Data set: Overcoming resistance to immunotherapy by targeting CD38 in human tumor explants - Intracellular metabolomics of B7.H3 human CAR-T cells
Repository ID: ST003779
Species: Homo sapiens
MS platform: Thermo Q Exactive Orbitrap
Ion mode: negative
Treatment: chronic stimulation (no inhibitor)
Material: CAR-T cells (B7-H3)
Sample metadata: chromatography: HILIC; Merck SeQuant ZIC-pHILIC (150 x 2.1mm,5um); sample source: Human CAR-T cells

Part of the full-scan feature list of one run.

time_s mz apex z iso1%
237 159.067 1.0e6 - -
237 130.041 9.9e5 - -
237 120.056 9.8e5 - -
237 147.067 8.7e5 - -
237 186.078 7.9e5 - -
237 150.067 7.9e5 - -
237 189.078 7.8e5 - -
237 162.067 7.1e5 - -
237 119.025 7.1e5 - -
237 161.047 6.4e5 - -
237 232.924 6.1e5 - -
237 177.078 6.0e5 - -
237 202.073 6.0e5 - -
237 187.062 5.9e5 - -
237 172.063 5.6e5 - -
237 160.051 5.5e5 - -
237 173.047 5.4e5 - -
237 149.047 5.4e5 - -
237 216.089 5.3e5 - -
237 198.078 5.2e5 - -
237 214.073 5.1e5 - -
237 184.062 5.1e5 - -
237 200.094 5.0e5 - -
237 164.046 4.8e5 - -
237 146.072 4.7e5 - -
237 201.078 4.5e5 - -
237 146.036 4.4e5 - -
237 225.089 4.2e5 - -
237 166.062 4.1e5 - -
237 174.067 4.1e5 - -
237 138.067 4.1e5 - -
237 190.073 3.9e5 - -
237 185.083 3.9e5 - -
237 210.078 3.9e5 - -
237 173.083 3.8e5 - -
237 178.062 3.7e5 - -
237 255.099 3.5e5 - -
237 108.020 3.4e5 - -
237 108.057 3.4e5 - -
237 150.031 3.4e5 - -
